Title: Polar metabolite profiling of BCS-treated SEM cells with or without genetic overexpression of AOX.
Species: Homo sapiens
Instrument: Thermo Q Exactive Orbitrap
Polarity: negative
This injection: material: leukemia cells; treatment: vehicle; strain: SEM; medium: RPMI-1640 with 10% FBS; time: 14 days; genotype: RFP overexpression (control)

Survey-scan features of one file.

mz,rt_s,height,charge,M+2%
646.987,119,6.3e4,-,-
381.950,119,6.3e4,-,-
477.080,121,8.6e4,-,-
185.155,121,5.3e5,1,-
860.616,121,3.6e5,-,-
213.150,121,2.7e5,-,-
253.145,121,2.6e5,-,-
270.171,121,1.4e5,-,-
187.134,121,1.3e5,-,-
209.155,121,1.3e5,-,-
515.991,121,1.1e5,-,-
850.615,121,1.0e5,-,-
227.129,121,9.1e4,-,-
229.144,121,8.3e4,-,-
197.155,121,8.3e4,-,-
239.165,121,7.6e4,-,-
240.007,121,6.6e4,-,-
394.965,122,7.1e5,1,-
376.973,122,2.9e5,1,-
480.310,122,1.9e5,1,-
485.085,122,1.1e5,-,-
577.993,122,8.7e4,-,-
386.934,122,8.3e4,-,-
464.315,122,7.1e4,-,-
500.279,122,6.9e4,-,-
478.294,122,6.3e4,-,-
332.985,122,4.3e5,1,32
226.181,122,3.7e5,-,-
138.002,122,2.2e5,-,-
751.554,122,2.2e5,1,-
179.995,122,9.4e4,-,-
723.520,122,8.9e4,-,-
874.623,122,8.7e4,-,-
215.129,122,8.3e4,-,-
227.038,122,8.2e4,-,-
464.991,122,6.9e4,-,-
356.081,122,5.7e4,-,-
229.181,122,5.5e4,-,-
354.962,123,7.7e5,1,41
482.254,123,2.5e5,2,-
288.994,123,6.0e4,-,-
270.207,124,7.8e5,1,-
498.289,124,6.3e5,1,-
584.358,124,4.2e5,1,5
262.064,124,3.0e5,1,36
591.944,124,2.5e5,1,20
301.011,124,1.6e5,1,-
582.342,124,1.3e5,1,-
155.108,124,1.3e5,-,-
303.948,124,1.3e5,-,-
153.092,124,1.2e5,-,-
896.608,124,9.7e4,-,-
437.267,124,9.4e4,-,-
256.155,124,8.0e4,-,-
273.134,124,7.4e4,-,-
761.551,124,7.3e4,-,-
123.015,124,6.9e4,-,-
329.234,124,5.6e4,-,-
240.161,125,9.8e4,-,-
212.012,125,1.1e6,1,33
166.040,125,4.7e5,-,-
149.010,125,4.5e5,-,-
221.082,125,3.1e5,-,-
177.092,125,2.3e5,-,-
199.134,125,2.0e5,-,-
74.007,125,9.8e4,-,-
323.035,125,8.7e4,-,-
149.097,125,6.8e4,-,-
293.196,125,6.1e4,-,-
191.108,125,6.0e4,-,-
279.045,126,2.3e5,1,-
318.968,126,2.0e5,-,-
362.958,126,1.3e5,-,-
249.171,126,1.1e5,-,-
242.052,126,9.1e4,-,-
316.040,126,7.7e4,-,-
201.113,127,4.4e5,-,-
556.327,127,2.2e5,1,-
471.069,127,1.7e5,1,-
211.098,127,1.2e5,-,-
125.097,127,9.7e4,-,-
282.021,127,8.5e4,-,-
873.676,127,7.0e4,-,-
279.000,127,6.7e4,-,-
247.054,127,6.0e4,-,-
243.160,127,5.9e4,-,-
344.027,128,4.3e5,1,-
256.192,128,2.6e5,1,-
168.984,128,1.2e5,-,-
182.009,128,1.0e5,-,-
169.123,128,9.5e4,-,-
463.064,128,8.8e4,1,-
241.108,128,8.7e4,-,-
446.898,128,7.8e4,-,-
263.023,128,7.7e4,-,-
272.187,128,7.6e4,-,-
167.108,128,7.1e4,-,-
409.236,128,6.5e4,-,-
378.023,129,4.2e5,-,-
334.033,129,9.1e4,-,-
